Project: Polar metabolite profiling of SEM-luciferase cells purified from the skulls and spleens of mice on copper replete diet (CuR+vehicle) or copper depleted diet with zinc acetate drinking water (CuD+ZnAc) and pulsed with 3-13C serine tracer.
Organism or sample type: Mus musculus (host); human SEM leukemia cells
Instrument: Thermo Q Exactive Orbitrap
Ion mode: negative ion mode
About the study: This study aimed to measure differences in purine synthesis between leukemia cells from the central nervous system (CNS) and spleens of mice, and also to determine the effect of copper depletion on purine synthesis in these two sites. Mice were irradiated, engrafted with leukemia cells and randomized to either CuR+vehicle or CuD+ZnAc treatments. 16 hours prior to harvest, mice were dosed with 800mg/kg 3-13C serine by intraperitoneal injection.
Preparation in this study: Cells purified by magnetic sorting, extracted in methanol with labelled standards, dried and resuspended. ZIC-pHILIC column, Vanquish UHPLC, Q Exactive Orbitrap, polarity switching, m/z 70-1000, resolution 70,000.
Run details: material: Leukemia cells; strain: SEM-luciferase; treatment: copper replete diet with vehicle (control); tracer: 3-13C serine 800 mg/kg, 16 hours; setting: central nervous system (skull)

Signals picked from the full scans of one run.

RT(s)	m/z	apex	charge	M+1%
241	178.988	3.4e6	-	-
241	91.717	3.1e6	-	-
241	174.015	2.4e6	-	-
241	78.906	2.1e6	-	-
242	220.974	3.3e6	-	-
243	233.987	2.5e6	-	-
247	247.978	3.7e6	-	-
247	88.108	2.5e6	-	-
248	98.991	2.7e6	-	-
249	395.008	3.6e6	-	-
250	228.008	3.4e6	-	-
250	88.217	1.8e6	-	-
252	92.998	2.4e6	-	-
255	84.975	3.1e6	-	-
256	176.984	2.5e6	-	-
257	214.996	2.9e6	-	-
258	218.990	2.7e6	-	-
260	88.105	3.6e6	-	-
261	170.992	2.6e6	-	-
261	228.008	2.4e6	-	-
261	395.023	2.4e6	-	-
261	219.983	2.1e6	-	-
263	247.978	2.6e6	-	-
263	202.014	2.3e6	-	-
264	194.012	2.9e6	-	-
264	241.975	2.1e6	-	-
265	189.980	2.2e6	-	-
265	174.015	1.9e6	-	-
265	245.977	1.9e6	-	-
266	262.984	3.7e6	-	-
266	217.982	2.7e6	-	-
266	212.018	2.7e6	-	-
266	286.973	2.4e6	-	-
268	257.956	2.9e6	-	-
268	92.998	2.8e6	-	-
268	198.986	2.5e6	-	-
268	111.986	1.6e6	-	-
269	138.002	3.5e6	-	-
269	218.975	1.4e6	-	-
270	292.965	3.4e6	-	-
270	138.969	2.7e6	-	-
270	261.990	1.9e6	-	-
271	94.981	3.5e6	-	-
271	150.002	2.0e6	-	-
271	136.004	2.0e6	-	-
272	273.006	1.7e6	-	-
272	196.041	1.4e6	-	-
272	214.010	1.4e6	-	-
272	135.945	1.1e6	-	-
272	111.991	1.1e6	-	-
273	233.977	2.4e6	-	-
273	80.965	1.4e6	-	-
275	258.095	3.0e6	-	-
275	297.154	2.5e6	-	-
275	735.177	1.3e6	-	-
276	258.091	3.1e6	-	-
276	306.968	3.0e6	-	-
277	222.982	2.8e6	-	-
277	707.145	2.4e6	-	-
277	219.983	2.1e6	-	-
277	99.009	1.9e6	-	-
277	177.002	1.4e6	-	-
277	178.988	1.2e6	-	-
277	108.976	1.1e6	-	-
278	126.968	3.7e6	-	-
278	194.012	2.5e6	-	-
278	293.177	2.2e6	-	-
278	168.013	1.6e6	-	-
278	618.957	1.5e6	-	-
278	200.985	7.9e5	-	-
279	364.991	1.8e6	-	-
279	173.026	1.4e6	-	-
280	822.915	2.8e6	-	-
280	136.041	1.3e6	-	-
280	134.048	1.2e6	-	-
281	338.959	2.4e6	-	-
281	326.189	1.5e6	-	-
281	815.925	1.2e6	-	-
281	157.124	7.8e5	-	-
283	372.959	1.7e6	-	-
283	343.968	1.7e6	-	-
283	198.986	1.1e6	-	-
284	828.899	1.5e6	-	-
286	212.018	2.2e6	-	-
286	908.021	2.1e6	-	-
286	173.010	2.0e6	-	-
286	217.982	1.1e6	-	-
286	261.062	1.1e6	-	-
286	625.953	9.8e5	-	-
287	312.173	1.3e6	-	-
287	395.184	1.1e6	-	-
289	156.996	1.3e6	-	-
289	490.364	9.2e5	-	-
291	135.987	3.3e6	-	-
291	180.988	1.0e6	-	-
291	111.986	9.7e5	-	-
292	241.975	9.6e5	-	-
293	85.030	9.9e5	-	-
293	71.014	6.9e5	-	-
294	432.922	1.2e6	-	-
294	103.040	9.3e5	-	-
295	594.980	2.7e6	-	-
295	395.182	1.8e6	-	-
295	261.991	1.1e6	-	-
295	178.988	9.0e5	-	-
296	148.044	1.9e6	-	-
296	173.007	1.3e6	-	-
296	139.982	1.0e6	-	-
299	394.924	2.4e6	-	-
299	262.989	1.2e6	-	-
299	214.996	1.2e6	-	-
299	618.957	8.5e5	-	-
300	791.019	2.2e6	-	-
300	154.004	1.6e6	-	-
300	91.717	1.1e6	-	-
300	218.975	7.8e5	-	-
301	154.058	1.6e6	-	-
301	277.990	1.4e6	-	-
302	138.992	1.1e6	-	-
302	154.982	8.6e5	-	-
303	168.046	1.4e6	-	-
303	138.969	7.9e5	-	-
304	154.996	1.5e6	-	-
306	395.996	1.7e6	-	-
306	199.991	9.2e5	-	-
306	722.165	8.4e5	-	-
307	258.096	2.1e6	-	-
307	233.977	1.5e6	-	-
307	136.041	1.2e6	-	-
307	828.898	1.2e6	-	-
307	394.747	1.2e6	-	-
308	273.006	1.0e6	-	-
308	217.982	9.6e5	-	-
308	214.010	7.2e5	-	-
309	790.971	2.1e6	-	-
309	791.002	1.9e6	-	-
309	99.008	1.5e6	-	-
309	319.004	9.8e5	-	-
309	283.988	8.9e5	-	-
309	178.988	7.6e5	-	-
310	257.960	2.2e6	-	-
310	395.016	1.2e6	-	-
310	88.218	6.5e5	-	-
311	395.009	2.3e6	-	-
311	159.030	2.2e6	-	-
311	230.995	8.8e5	-	-
311	88.107	5.9e5	-	-
312	735.177	1.4e6	-	-
312	154.996	9.3e5	-	-
312	88.107	9.0e5	-	-
314	394.756	2.4e6	-	-
314	394.917	1.5e6	-	-
314	395.942	1.3e6	-	-
314	91.717	9.7e5	-	-
314	198.986	9.4e5	-	-
314	139.023	8.4e5	-	-
314	189.979	6.1e5	-	-
315	306.968	2.3e6	-	-
315	92.998	6.9e5	-	-
315	122.025	5.5e5	-	-
316	395.182	1.5e6	-	-
317	418.943	7.4e5	-	-
317	257.956	6.8e5	-	-
318	395.996	1.4e6	-	-
320	152.985	7.8e5	-	-
322	141.020	2.8e6	-	-
322	625.952	8.3e5	-	-
323	283.988	1.2e6	-	-
323	761.971	6.9e5	-	-
323	292.965	6.5e5	-	-
324	289.038	3.4e6	-	-
324	222.983	1.3e6	-	-
324	377.055	1.2e6	-	-
324	432.922	9.1e5	-	-
324	144.031	7.0e5	-	-
325	335.018	8.3e5	-	-
325	232.986	7.0e5	-	-
326	608.976	9.8e5	-	-
326	382.966	6.7e5	-	-
326	113.025	3.1e5	-	-
327	392.037	1.8e6	1	30
327	415.010	1.6e6	-	-
327	588.992	1.4e6	-	-
327	410.049	8.3e5	-	-
327	179.057	7.7e5	-	-
327	113.992	7.6e5	-	-
327	395.024	7.2e5	-	-
327	338.959	6.2e5	-	-
327	131.024	4.2e5	-	-
327	140.990	3.6e5	-	-
329	418.943	7.2e5	-	-
329	834.906	6.7e5	-	-
329	156.002	6.4e5	-	-
329	257.869	5.0e5	-	-
330	83.014	2.2e6	-	-
330	364.053	1.3e6	-	-
330	595.995	1.2e6	-	-
330	395.016	1.0e6	-	-
330	112.004	5.0e5	-	-
331	587.997	2.5e6	-	-
